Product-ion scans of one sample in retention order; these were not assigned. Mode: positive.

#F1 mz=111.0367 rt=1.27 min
strong (>30%): 88.025 79.018 74.973

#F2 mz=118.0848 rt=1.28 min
strong (>30%): 118.083
medium (5-30%): 115.969

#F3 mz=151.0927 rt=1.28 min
strong (>30%): 135.102 89.059
medium (5-30%): 141.187 84.961

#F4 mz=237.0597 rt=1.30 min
strong (>30%): 237.063 219.052
medium (5-30%): 220.057 214.945 209.063 207.052 200.944 191.061 189.043 167.096 165.042 151.036
weak (<5%): 173.042

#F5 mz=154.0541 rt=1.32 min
strong (>30%): 154.056
medium (5-30%): 134.979 131.000 117.091 113.960 112.943

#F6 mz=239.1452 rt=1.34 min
strong (>30%): 239.149
medium (5-30%): 237.067 223.119 221.117 220.058 211.078 202.034 179.908 177.119 170.162 158.089 150.915 134.089 133.089 89.057
weak (<5%): 151.092 142.072

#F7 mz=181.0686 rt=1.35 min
strong (>30%): 177.983 159.969 157.977 141.958 131.972 124.046
medium (5-30%): 158.058 139.961

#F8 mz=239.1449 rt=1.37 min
strong (>30%): 133.083
medium (5-30%): 232.941 228.972 223.147 223.118 218.043 208.052 200.035 196.127 195.121 158.086 89.059

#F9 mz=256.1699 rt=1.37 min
strong (>30%): 239.149
medium (5-30%): 240.148 237.125 233.030 221.917 219.929 133.085
weak (<5%): 200.929 177.111

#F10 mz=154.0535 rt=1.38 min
strong (>30%): 154.057 141.043 132.044
medium (5-30%): 135.990 117.933
weak (<5%): 135.951

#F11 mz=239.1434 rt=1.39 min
strong (>30%): 239.147 133.084
medium (5-30%): 195.120 175.143 89.057
weak (<5%): 232.938 220.063 216.978 216.080 215.044 213.062 192.998 182.087 177.108 151.090 134.085 117.091

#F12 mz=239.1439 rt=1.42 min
strong (>30%): 133.086 89.059
medium (5-30%): 224.124 223.117 221.052 203.927 195.121 192.942 177.113 156.960 151.095 134.087 90.976
weak (<5%): 211.087 193.041 192.061

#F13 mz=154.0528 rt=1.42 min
strong (>30%): 132.043
medium (5-30%): 124.994
weak (<5%): 98.985

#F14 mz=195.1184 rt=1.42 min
strong (>30%): 195.120 179.089 176.980 158.971 133.085
medium (5-30%): 177.974 175.982 157.960 136.074 135.102 89.057

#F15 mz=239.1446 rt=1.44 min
strong (>30%): 195.125 177.109 133.086 89.061
medium (5-30%): 221.103 220.057 215.020 203.187 157.083 135.938 134.090 86.094
weak (<5%): 223.207 203.111

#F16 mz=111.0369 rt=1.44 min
strong (>30%): 100.031 99.530 97.028
medium (5-30%): 90.526

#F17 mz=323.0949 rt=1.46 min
strong (>30%): 277.095
medium (5-30%): 321.264 315.881 306.892 300.886 295.107 278.095 277.975 264.228 251.079 234.902 233.066 219.061 207.052 189.069 189.046 188.907 187.090 166.069 163.025
weak (<5%): 266.946 252.078

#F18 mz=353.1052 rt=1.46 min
strong (>30%): 307.105
medium (5-30%): 353.110 308.112 268.975 263.079 262.939 219.052
weak (<5%): 336.899 294.872 237.063

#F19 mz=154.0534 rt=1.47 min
strong (>30%): 154.055 132.041 125.004 88.020
medium (5-30%): 141.045 138.027 136.948 134.985 118.939 114.048 112.973

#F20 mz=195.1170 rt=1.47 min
strong (>30%): 176.981 170.059 151.095 138.047 107.069
medium (5-30%): 167.030 166.977 158.968 140.946 133.088

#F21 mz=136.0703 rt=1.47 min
strong (>30%): 136.074
medium (5-30%): 119.001 117.089 95.022 91.054 84.972

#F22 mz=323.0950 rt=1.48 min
strong (>30%): 277.096
medium (5-30%): 323.100 321.146 320.899 296.104 295.106 281.046 278.094 269.866 251.079 243.112 233.070 225.062 216.017 207.054 191.057 189.041
weak (<5%): 277.045 234.065 145.063

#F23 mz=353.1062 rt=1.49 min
strong (>30%): 307.106
medium (5-30%): 340.917 334.880 331.913 320.886 308.105 308.070 284.832 264.087 263.077 207.060
weak (<5%): 329.163 281.089 257.051 175.027 173.154 101.061

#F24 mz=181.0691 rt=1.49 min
strong (>30%): 181.070 159.967 124.052
medium (5-30%): 175.987 163.108 157.970 139.961

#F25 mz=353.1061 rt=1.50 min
strong (>30%): 307.106 263.079
medium (5-30%): 337.419 308.116 297.880 193.036
weak (<5%): 237.065 175.033

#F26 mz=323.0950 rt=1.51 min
strong (>30%): 323.099 277.096
medium (5-30%): 295.101 275.151 269.918 252.966 252.070 251.078 233.068 225.059 208.056 207.053 187.027 148.058 146.025
weak (<5%): 321.149 307.152 283.091 279.090 221.067

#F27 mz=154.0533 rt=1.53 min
strong (>30%): 154.055
medium (5-30%): 150.013 145.013 135.945 134.997 132.042 123.040 119.034 111.042 106.990
weak (<5%): 122.858

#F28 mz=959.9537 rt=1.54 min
strong (>30%): 922.010 878.016 856.738 811.371 751.058 740.150 678.633 615.185 588.786 498.488 411.817 338.922

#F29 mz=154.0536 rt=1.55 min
strong (>30%): 154.057
medium (5-30%): 149.987 145.031 133.981 132.041 125.002 116.946 101.028

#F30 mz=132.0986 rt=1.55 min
strong (>30%): 132.102
medium (5-30%): 116.064 113.972

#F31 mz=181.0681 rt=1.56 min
strong (>30%): 181.070
medium (5-30%): 176.982 159.968 124.108 124.052 97.044
weak (<5%): 131.975

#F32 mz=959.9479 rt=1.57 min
strong (>30%): 957.981 883.108 758.781 686.086 627.766 450.053
medium (5-30%): 885.844 144.906

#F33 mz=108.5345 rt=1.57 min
strong (>30%): 98.512 89.506

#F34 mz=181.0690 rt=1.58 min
strong (>30%): 181.070
medium (5-30%): 159.965 157.973 131.971 125.962 124.049
weak (<5%): 177.980 141.952 97.966

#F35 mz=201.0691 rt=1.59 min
strong (>30%): 201.071 184.968
medium (5-30%): 177.976 154.115
weak (<5%): 159.072

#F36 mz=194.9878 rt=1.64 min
strong (>30%): 177.983 177.005 176.979 174.977 158.969 133.078
medium (5-30%): 179.089 167.010 152.999 124.999

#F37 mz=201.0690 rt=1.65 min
strong (>30%): 201.072
medium (5-30%): 185.794 185.012 184.967 182.977
weak (<5%): 190.875

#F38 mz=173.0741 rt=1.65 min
strong (>30%): 173.077
medium (5-30%): 154.075 152.951 151.004 150.009 146.027 141.955 112.079

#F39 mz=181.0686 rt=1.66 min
strong (>30%): 177.975 167.092 163.941 159.969 142.085 139.054 124.052 79.058

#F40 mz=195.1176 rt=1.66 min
strong (>30%): 176.978
medium (5-30%): 179.093 178.973 158.967 151.093 89.058

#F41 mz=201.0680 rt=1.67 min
strong (>30%): 184.965 182.986 182.965 176.984 168.054 159.040 98.058

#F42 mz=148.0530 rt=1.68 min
strong (>30%): 148.056 139.051 126.043 118.008 115.058 105.032 88.951
medium (5-30%): 134.979 115.009 102.970 97.984 96.998

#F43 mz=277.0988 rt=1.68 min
strong (>30%): 277.103
medium (5-30%): 275.122 266.951 260.030 257.966 251.021 241.036 194.908 187.150 144.085
weak (<5%): 263.997 233.080

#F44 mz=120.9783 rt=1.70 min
strong (>30%): 120.980 102.971 84.960
medium (5-30%): 97.023 79.016

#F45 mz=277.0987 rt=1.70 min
strong (>30%): 266.950 260.091 257.972 257.247 233.076 213.018 201.036
medium (5-30%): 274.912 253.205 253.087 251.090 235.948 230.926 199.928 193.242 173.046 139.051

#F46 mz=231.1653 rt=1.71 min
strong (>30%): 231.166
medium (5-30%): 227.967 168.990 119.996
weak (<5%): 158.112

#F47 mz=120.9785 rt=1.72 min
strong (>30%): 120.979 102.968 84.959
medium (5-30%): 105.071

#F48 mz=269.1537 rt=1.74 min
strong (>30%): 267.160 253.121 252.961 251.080 239.158 234.954 233.043 226.888 209.077 207.132 205.078 198.924 190.109 189.114 163.094 145.081 133.104 133.083 119.069 103.075 89.057
medium (5-30%): 195.089

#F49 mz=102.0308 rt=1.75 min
strong (>30%): 99.533 97.029 90.524 88.022 84.961

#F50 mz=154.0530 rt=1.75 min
strong (>30%): 132.043 131.969 126.044 125.001 123.035 97.011

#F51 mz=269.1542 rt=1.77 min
strong (>30%): 253.208 253.128 251.260 251.125 229.078 218.046 207.125 198.940 151.097 145.085 133.087
medium (5-30%): 267.154 252.962 252.235 239.140 227.005 171.097 121.085 101.057

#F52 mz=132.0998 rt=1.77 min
strong (>30%): 132.100 113.962
medium (5-30%): 86.101

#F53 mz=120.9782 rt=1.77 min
strong (>30%): 120.981 84.959
medium (5-30%): 102.989 102.969

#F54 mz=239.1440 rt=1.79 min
strong (>30%): 239.148 133.085 89.060
medium (5-30%): 195.119 177.110 151.095
weak (<5%): 134.087 107.070

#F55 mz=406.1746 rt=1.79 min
strong (>30%): 183.112 84.045
medium (5-30%): 399.191 380.035 360.666 350.666 348.843 341.239 337.198 322.144 301.124 288.879 276.123 267.116 236.866 212.108 211.109 211.077 204.090 165.048 157.118 143.079

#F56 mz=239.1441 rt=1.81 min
strong (>30%): 239.148 133.085
medium (5-30%): 195.121 177.110 151.094 89.060
weak (<5%): 178.114 134.088 107.068

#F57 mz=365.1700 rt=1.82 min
strong (>30%): 355.405 338.199 303.137 191.068 163.077 84.916
medium (5-30%): 357.220 348.962 336.928 321.031 305.089 279.109 270.062 233.029 92.090 90.977

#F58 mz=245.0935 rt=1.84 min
strong (>30%): 232.098 229.009 226.999 205.036 165.903 143.141 138.074 113.023

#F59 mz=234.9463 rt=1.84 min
strong (>30%): 234.949 198.929
medium (5-30%): 225.064 219.051 217.037 191.061 189.022 176.041 162.934 151.023
weak (<5%): 191.137

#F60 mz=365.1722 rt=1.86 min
strong (>30%): 365.174
weak (<5%): 321.133 313.909 301.088 295.199 254.867 223.039 190.088

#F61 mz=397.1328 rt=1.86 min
strong (>30%): 351.132 307.105
medium (5-30%): 395.168 363.859 362.126 353.139 352.131 344.121 330.390 326.977 314.958 308.102 263.077 252.063 238.032 224.054 219.118 219.051 216.081 207.060 193.034 157.083

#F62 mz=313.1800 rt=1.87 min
strong (>30%): 311.186 304.126 303.202 299.091 277.929 277.912 251.153 207.060 177.116 151.101 145.085 133.088 130.989 101.060 89.058
medium (5-30%): 225.745 224.997 176.069

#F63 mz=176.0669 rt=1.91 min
strong (>30%): 176.068
medium (5-30%): 159.971 154.060 137.010 132.043 125.004 113.071
weak (<5%): 158.004 140.013 138.954 123.045 106.992

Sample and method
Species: Homo sapiens
Mass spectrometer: maXis
Extract: ethanol-water 1:1
Material: facial skin swab
Clinical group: healthy
Method: C18 reverse phase, ESI positive, maXis
Study: Shiseido skin samples
